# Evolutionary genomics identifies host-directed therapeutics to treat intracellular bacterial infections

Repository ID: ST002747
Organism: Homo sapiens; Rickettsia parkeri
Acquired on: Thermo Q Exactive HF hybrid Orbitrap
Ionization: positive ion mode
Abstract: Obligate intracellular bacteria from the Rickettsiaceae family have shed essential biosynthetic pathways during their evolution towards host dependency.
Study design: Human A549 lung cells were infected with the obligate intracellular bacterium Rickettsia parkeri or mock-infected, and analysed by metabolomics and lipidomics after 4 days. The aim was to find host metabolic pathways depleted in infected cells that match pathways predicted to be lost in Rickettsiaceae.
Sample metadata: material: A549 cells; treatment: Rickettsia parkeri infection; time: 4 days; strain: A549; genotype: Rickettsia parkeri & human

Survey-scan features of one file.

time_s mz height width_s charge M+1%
546 493.0251 6.4e5 2 - -
546 198.0888 6.2e5 3 - -
546 363.1870 3.8e5 1 - -
546 194.0480 3.4e5 2 - -
546 420.1974 3.2e5 2 - -
547 279.1679 2.1e6 3 2 27
547 342.0694 1.7e6 2 - -
547 97.0284 1.2e6 3 - -
547 531.1363 1.5e6 2 - -
547 557.3284 6.3e5 2 - -
547 141.9585 3.8e5 20 - -
547 184.7776 1.9e6 2 - -
547 183.3724 1.7e6 2 - -
547 352.0552 7.9e5 2 - -
547 104.1069 7.3e5 3 - -
548 156.0418 2.1e6 2 - -
548 414.0922 9.9e5 2 - -
548 542.3291 7.2e5 3 - -
548 304.0319 6.7e5 4 - -
548 80.9741 3.0e5 2 - -
548 423.0194 9.0e5 1 - -
548 345.2243 6.1e5 3 - -
548 215.0878 4.9e5 3 - -
548 335.7033 3.8e5 3 - -
548 664.3404 3.2e5 3 - -
548 60.0811 2.6e5 3 - -
548 279.1743 1.3e6 2 - -
548 249.0538 1.1e6 5 - -
548 231.0263 6.9e5 5 - -
548 133.0608 6.2e5 2 - -
548 177.0872 5.2e5 3 - -
548 691.1765 4.7e5 4 - -
548 248.0529 2.9e5 7 - -
549 557.3402 1.3e6 2 - -
549 205.0815 9.0e5 4 - -
549 313.6843 8.6e5 2 - -
549 463.7467 4.0e5 2 - -
550 88.0393 2.9e6 3 - -
550 406.2319 1.4e6 3 2 60
550 392.9142 8.3e5 3 - -
550 252.1075 7.8e5 3 - -
550 294.9376 7.7e5 3 - -
550 409.9410 6.9e5 3 - -
550 199.1315 6.8e5 2 - -
550 507.9180 6.6e5 3 - -
550 311.9642 5.9e5 4 - -
550 288.2278 5.9e5 2 - -
550 204.1473 5.4e5 2 - -
550 490.8917 4.3e5 2 - -
550 213.9873 3.5e5 3 - -
551 260.1967 2.6e6 4 - -
551 116.0107 1.7e6 5 - -
551 116.0342 1.7e6 3 - -
551 140.0106 1.5e6 3 - -
551 74.0237 6.7e5 3 - -
551 454.1818 5.4e5 3 - -
551 645.3928 5.0e5 2 1 36
551 428.0364 5.0e5 19 - -
551 605.8941 4.9e5 3 - -
551 317.2181 4.3e5 3 - -
551 691.8786 4.1e5 2 2 42
551 691.6282 3.7e5 1 - -
551 100.0756 2.0e6 7 - -
551 375.2234 6.0e5 3 - -
551 186.1235 4.8e5 3 - -
551 187.0710 4.0e5 2 - -
551 189.1730 3.4e5 2 - -
551 322.0766 2.6e5 10 - -
551 77.0390 3.8e5 3 - -
551 347.2287 3.6e5 2 - -
551 214.1050 2.8e5 6 - -
552 706.3734 2.6e5 2 3 89
552 207.0975 8.8e5 3 - -
552 214.6469 2.7e5 2 - -
553 323.1999 8.6e5 2 2 34
553 474.2919 6.0e5 3 1 19
553 248.1240 3.3e5 3 - -
553 214.1001 5.5e5 13 - -
553 163.0713 1.0e6 2 - -
553 233.6547 2.4e5 4 - -
554 277.1028 7.3e5 2 - -
554 349.0541 1.8e6 5 1 11
554 187.0000 3.0e5 11 - -
555 191.0661 1.0e6 3 - -
555 137.0457 4.1e5 5 - -
555 154.0167 3.9e5 4 - -
555 204.0977 3.5e5 3 - -
555 319.1397 2.9e5 3 - -
555 834.4188 2.8e5 4 3 157
555 328.6953 1.5e6 3 2 32
556 255.1450 1.4e6 3 1 13
556 175.1440 1.2e6 2 - -
556 343.2029 8.6e5 3 2 42
556 190.0821 5.5e5 3 - -
556 629.0359 4.4e5 3 3 85
556 189.1345 4.2e5 2 - -
556 263.0525 3.7e5 4 - -
556 438.7740 3.1e5 3 - -
556 472.2794 1.1e6 3 - -
556 472.0290 9.7e5 3 2 76
556 211.0382 8.2e5 3 - -
556 276.1188 7.2e5 3 - -
556 172.1205 6.5e5 5 2 25
556 250.1527 4.1e5 3 - -
556 331.2084 3.3e5 2 - -
556 472.7816 2.8e5 3 - -
556 329.6793 2.7e5 3 - -
556 100.0756 1.7e6 3 - -
556 184.0653 9.0e5 3 - -
556 343.2337 6.2e5 4 1 17
556 338.1820 5.4e5 3 - -
556 351.2004 2.9e5 3 2 53
557 569.3289 5.6e5 3 1 38
557 450.2629 5.1e5 3 2 42
557 553.2817 4.7e5 3 2 70
557 718.8740 2.4e5 3 - -
557 130.0862 5.5e5 3 - -
557 77.0390 3.8e5 6 - -
558 274.1871 2.9e6 3 1 13
558 235.0922 9.8e5 3 1 12
558 142.9480 5.3e5 6 - -
558 185.1157 4.3e5 6 - -
558 190.1569 2.5e5 2 - -
558 74.0964 1.4e6 5 - -
558 97.0284 9.3e5 4 1 7
558 123.5942 5.9e5 3 - -
558 213.0157 4.3e5 3 - -
558 146.9802 4.0e5 22 - -
558 248.0529 3.3e5 4 - -
559 262.1033 5.8e5 3 - -
559 324.7005 3.9e5 4 2 28
559 253.1293 2.9e5 5 - -
559 676.2720 4.8e5 4 - -
559 204.0977 4.1e5 3 - -
559 163.0712 3.9e5 3 - -
559 676.3840 2.4e5 4 - -
559 89.1073 6.5e5 2 - -
559 676.1613 3.7e5 2 - -
560 760.5560 7.6e5 4 2 51
560 95.0491 6.8e5 45 - -
560 760.4309 6.1e5 3 2 58
560 157.1349 5.6e5 3 2 16
560 234.1083 4.5e5 4 - -
560 772.9268 4.5e5 3 - -
560 288.1758 3.7e5 3 2 37
560 760.3041 2.9e5 3 - -
560 407.7663 2.7e5 3 2 56
560 534.9402 2.6e5 3 3 106
560 74.0964 1.4e6 3 - -
560 144.9821 8.0e5 22 - -
560 214.1015 6.1e5 13 - -
560 303.2024 3.6e5 3 - -
560 676.0497 2.8e5 4 - -
560 785.0495 2.8e5 4 - -
560 356.1926 2.6e5 3 - -
560 869.2047 2.4e5 4 - -
561 238.0920 1.1e6 3 1 9
561 760.6808 7.3e5 3 - -
561 347.2287 2.9e5 5 - -
561 106.0499 2.8e5 3 - -
561 785.2992 2.5e5 4 - -
561 263.0872 1.4e6 3 1 11
561 310.1759 5.2e5 3 - -
561 275.1347 4.0e5 3 - -
561 507.7629 3.1e5 2 - -
562 100.0757 2.0e6 13 - -
562 233.0589 7.5e5 3 - -
562 760.8062 5.8e5 3 - -
562 688.8876 5.6e5 3 2 86
562 207.6390 4.9e5 3 2 21
562 676.6817 4.6e5 4 3 130
562 292.1024 4.6e5 6 - -
562 301.1520 4.3e5 3 - -
562 389.2140 4.0e5 3 - -
562 681.0069 3.7e5 4 3 158
562 773.0521 2.8e5 4 - -
562 883.2021 2.7e5 6 - -
562 484.2762 2.5e5 3 - -
562 255.0642 8.2e5 2 - -
562 467.7643 7.7e5 3 2 64
562 743.4323 3.4e5 3 3 118
562 772.8014 2.5e5 5 2 54
562 858.3946 2.5e5 2 - -
562 213.6390 5.5e5 3 2 27
563 309.1289 1.6e6 3 1 14
563 447.2421 9.8e5 3 2 57
563 546.2026 6.6e5 3 - -
563 356.1654 4.8e5 3 2 41
563 286.6609 2.6e5 3 - -
563 161.1283 1.2e6 3 - -
563 227.1136 7.4e5 3 1 12
563 606.3711 6.7e5 3 2 58
563 221.0767 6.4e5 3 - -
563 435.2082 4.6e5 3 - -
563 276.1188 4.1e5 3 - -
563 587.9709 3.3e5 3 - -
564 189.1344 7.4e5 3 - -
564 77.0389 4.0e5 2 - -
564 74.0964 1.6e6 7 - -
564 235.0922 1.2e6 3 1 10
564 209.1389 9.5e5 3 - -
564 387.6979 7.0e5 4 2 45
564 260.1715 5.0e5 2 - -
564 543.2600 4.5e5 3 3 85
564 217.0818 4.1e5 2 - -
564 138.0549 3.8e5 5 - -
564 175.1189 3.3e5 3 - -
564 405.7141 3.3e5 2 - -
564 136.5895 2.9e6 3 - -
564 272.1715 2.3e6 3 1 12
564 93.0738 1.4e6 11 - -
564 331.0357 1.1e6 7 1 9
564 460.6130 8.1e5 3 3 61
564 361.2079 4.6e5 3 - -
564 311.1164 4.5e5 7 1 23
564 578.2664 4.0e5 3 - -
564 844.7853 4.0e5 3 3 172
564 137.0909 3.6e5 2 - -
564 70.0652 3.3e5 4 - -
564 144.0654 3.2e5 6 - -
564 93.0447 2.5e5 3 - -
565 157.0742 7.2e5 3 - -
565 95.0603 3.6e5 3 - -
565 214.1052 2.9e5 6 - -
565 128.0706 2.4e5 5 - -
565 690.4162 7.1e5 4 2 93
565 715.9274 6.4e5 3 2 64
565 307.5067 6.3e5 3 3 45
565 178.0586 6.0e5 4 - -
565 234.1083 5.1e5 3 - -
565 184.0256 3.1e5 6 - -
566 193.0818 1.8e6 3 - -
566 359.1557 3.6e5 5 - -
566 602.8249 2.4e6 3 2 51
566 484.7432 5.2e5 3 2 48
566 302.0632 5.2e5 6 - -
566 748.1015 4.1e5 2 - -
566 190.0821 3.9e5 2 - -
566 747.9584 2.5e5 1 - -
567 123.0552 3.0e6 44 - -
567 752.0182 2.5e6 3 3 127
567 170.0923 2.3e6 3 - -
567 118.0862 1.9e6 15 - -
567 133.0800 5.1e5 22 - -
567 773.6814 5.0e5 3 2 149
567 83.0603 4.7e5 16 - -
567 473.2004 4.6e5 2 - -
567 619.7486 4.3e5 2 - -
567 759.3437 3.9e5 3 3 132
567 821.4208 3.3e5 2 2 110
567 757.6938 2.1e6 2 3 104
567 619.3468 9.7e5 3 - -
567 773.9316 8.9e5 3 1 12
567 619.5477 6.9e5 3 - -
567 619.1460 4.3e5 3 - -
567 261.1190 4.2e5 3 - -
567 551.3254 4.0e5 2 2 65
567 642.7045 3.6e5 1 - -
567 619.9485 2.7e5 3 - -
567 198.1764 2.5e5 72 - -
567 567.3558 7.5e5 4 - -
567 120.0655 5.8e5 3 - -
567 546.2027 5.2e5 3 1 29
567 774.4332 3.6e5 4 - -
567 304.0999 2.8e5 2 - -
568 377.9045 3.6e5 3 3 77
568 567.8573 2.4e5 4 - -
568 214.1014 6.1e5 3 - -
568 214.0312 2.4e5 12 - -
569 304.1872 6.6e5 2 2 25
569 221.1493 6.5e5 3 - -
569 333.2129 3.0e5 3 - -
569 347.1558 3.0e5 3 - -
569 410.2325 1.6e6 2 2 46
569 106.0862 1.3e6 13 - -
569 358.1846 1.2e6 3 1 17
569 263.0872 1.1e6 3 - -
569 365.2286 1.1e6 2 - -
569 180.1502 1.0e6 2 - -
569 176.1158 8.6e5 2 - -
569 183.1599 7.8e5 2 - -
569 380.1117 7.1e5 16 - -
569 648.8306 6.5e5 2 2 77
569 529.2906 5.7e5 2 2 38
569 648.7885 4.1e5 2 - -
569 462.7559 3.7e5 4 2 67
569 585.2695 3.6e5 2 2 61
569 579.8514 3.4e5 2 2 50
569 334.1243 3.3e5 3 - -
569 165.1001 2.9e5 2 - -
569 255.6369 2.6e5 3 - -
569 364.2222 2.5e5 2 - -
569 173.0556 2.5e5 3 - -
569 358.6877 2.3e5 3 - -
570 260.1714 1.4e6 3 - -
570 485.7531 3.6e5 3 2 44
570 756.9451 2.9e5 3 2 83
570 130.0974 2.7e5 2 - -
570 123.1145 2.5e5 3 - -
570 243.1576 1.3e6 3 2 25
570 257.1240 6.3e5 3 - -
570 77.0390 3.9e5 5 - -
571 100.0756 1.7e6 3 - -
571 378.1768 9.1e5 3 - -
571 293.0976 5.0e5 10 - -
571 292.6971 4.5e5 3 2 43
571 261.6608 3.3e5 5 2 35
571 808.9411 2.7e5 3 - -
571 433.1922 2.6e5 3 - -
571 596.0760 2.4e5 3 - -
571 345.1403 2.4e5 4 - -
572 184.0270 5.3e5 8 - -
572 329.1929 4.9e5 3 - -
572 305.1452 3.6e5 3 - -
572 220.0921 3.5e5 3 - -
572 392.7552 3.5e5 3 - -
572 612.8145 3.3e5 3 2 68
572 809.1914 2.9e5 3 - -
572 810.1319 2.7e5 4 - -
572 695.3460 2.6e5 3 - -
572 283.0187 5.5e5 3 - -
572 559.3456 5.2e5 5 2 77
572 207.0052 2.4e5 3 - -
573 243.0262 2.9e6 6 1 8
573 302.8346 1.9e6 3 3 50
573 109.0284 1.5e6 3 - -
573 114.0662 1.0e6 26 - -
573 170.0576 9.3e5 24 - -
573 262.1032 6.7e5 4 - -
573 184.1207 5.4e5 1 - -
573 260.0527 5.2e5 3 - -
573 214.0799 4.9e5 13 - -
573 488.2820 4.3e5 2 - -
573 444.1027 4.1e5 3 - -
573 677.8872 3.8e5 3 2 66
573 590.9673 2.3e5 2 3 98
573 390.1927 5.7e5 3 2 32
573 453.7484 5.1e5 3 2 57
573 285.1974 3.7e5 3 - -
573 258.1098 3.3e5 22 - -
573 248.0876 3.2e5 2 - -
573 355.9044 5.3e5 3 3 81
573 236.1496 5.0e5 3 - -
573 458.1184 4.2e5 3 - -
573 437.9161 4.0e5 4 3 78
573 519.8114 2.9e5 3 2 76
573 551.6396 2.7e5 4 - -
573 332.1926 2.5e5 3 - -
574 271.1523 1.4e6 2 2 29
574 274.0684 1.1e6 3 1 17
574 169.0946 4.4e5 4 - -
574 346.8771 2.5e5 3 - -
574 367.1390 3.0e6 5 1 10
574 324.0588 2.8e6 5 1 10
574 138.1364 2.2e6 2 1 7
574 246.1810 1.8e6 2 1 12
574 129.1022 1.2e6 3 - -
574 421.1577 1.0e6 2 1 14
574 330.1786 9.2e5 3 - -
574 185.0704 7.5e5 22 - -
574 92.1309 7.4e5 3 - -
574 148.1099 6.4e5 2 - -
574 112.9997 6.1e5 3 - -
574 286.1815 5.2e5 2 - -
574 145.0495 5.2e5 5 - -
574 407.1421 5.2e5 4 - -
574 250.0932 4.8e5 2 - -
574 297.0345 4.2e5 4 - -
574 801.9326 3.9e5 3 2 49
574 808.4649 3.8e5 4 3 92
574 470.1642 3.7e5 2 - -
574 112.0505 3.4e5 5 - -
574 801.6819 3.2e5 3 2 102
574 88.7871 2.6e5 3 - -
574 766.1796 2.5e5 2 - -
574 300.7004 2.5e5 3 - -
574 541.2974 2.4e5 3 - -
575 268.1025 4.9e5 2 - -
575 317.1929 4.9e5 4 - -
575 375.2234 4.8e5 2 - -
575 428.1759 4.8e5 3 - -
575 201.1107 4.6e5 3 - -
575 821.4808 4.1e5 3 3 85
575 281.1499 3.6e5 2 - -
575 298.0965 3.4e5 2 - -
575 154.1566 3.3e5 3 - -
575 756.0910 3.1e5 3 - -
575 491.3008 2.4e5 4 - -
575 360.2239 2.3e5 3 - -
575 301.1867 4.4e5 4 - -
575 510.1706 2.7e5 3 - -
575 336.1398 4.1e5 3 - -
575 187.0000 3.1e5 6 - -
575 216.6317 3.0e5 3 - -
575 645.3162 2.8e5 4 - -
576 93.0738 1.5e6 9 - -
576 235.0923 6.6e5 3 - -
576 184.0275 6.5e5 11 - -
576 516.4545 4.8e5 5 - -
576 742.3847 4.4e5 3 - -
